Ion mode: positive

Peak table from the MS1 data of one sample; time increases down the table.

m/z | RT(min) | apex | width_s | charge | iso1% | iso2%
618.566 | 14.84 | 4.9e1 | 6 | - | - | -
424.364 | 14.85 | 7.5e1 | 3 | - | - | -
566.548 | 14.85 | 6.9e1 | 6 | - | - | -
284.905 | 14.85 | 6.4e1 | 4 | - | - | -
450.398 | 14.85 | 6.3e1 | 6 | - | - | -
576.531 | 14.85 | 6.2e1 | 3 | - | - | -
514.415 | 14.85 | 5.1e1 | 4 | - | - | -
380.323 | 14.85 | 3.9e1 | 3 | - | - | -
437.376 | 14.85 | 3.6e1 | 6 | - | - | -
716.524 | 14.85 | 3.5e1 | 12 | - | - | -
434.356 | 14.85 | 3.5e1 | 3 | - | - | -
456.440 | 14.86 | 7.7e1 | 12 | - | - | -
454.359 | 14.86 | 6.8e1 | 4 | - | - | -
512.510 | 14.86 | 3.8e1 | 4 | - | - | -
564.527 | 14.87 | 7.6e1 | 21 | - | - | -
538.509 | 14.87 | 7.5e1 | 12 | - | - | -
335.270 | 14.87 | 5.0e1 | 14 | - | - | -
498.490 | 14.87 | 4.8e1 | 6 | - | - | -
543.440 | 14.87 | 4.2e1 | 6 | - | - | -
401.280 | 14.87 | 4.2e1 | 4 | - | - | -
537.498 | 14.87 | 3.9e1 | 16 | - | - | -
616.445 | 14.87 | 3.6e1 | 3 | - | - | -
436.377 | 14.87 | 5.6e1 | 3 | - | - | -
491.421 | 14.87 | 5.4e1 | 10 | - | - | -
526.519 | 14.87 | 4.2e1 | 4 | - | - | -
505.438 | 14.88 | 5.7e1 | 11 | - | - | -
511.485 | 14.88 | 4.4e1 | 5 | - | - | -
557.453 | 14.88 | 3.5e1 | 3 | - | - | -
672.491 | 14.88 | 3.5e1 | 10 | - | - | -
642.573 | 14.88 | 3.4e1 | 4 | - | - | -
467.425 | 14.89 | 8.5e1 | 29 | - | - | -
481.438 | 14.89 | 6.8e1 | 7 | - | - | -
620.580 | 14.89 | 5.5e1 | 7 | - | - | -
529.414 | 14.89 | 5.3e1 | 9 | - | - | -
634.603 | 14.89 | 4.3e1 | 4 | - | - | -
500.398 | 14.89 | 4.1e1 | 7 | - | - | -
607.572 | 14.89 | 3.7e1 | 4 | - | - | -
616.553 | 14.89 | 3.7e1 | 8 | - | - | -
270.275 | 14.90 | 1.3e2 | 15 | 1 | 25 | -
512.398 | 14.90 | 6.4e1 | 6 | - | - | -
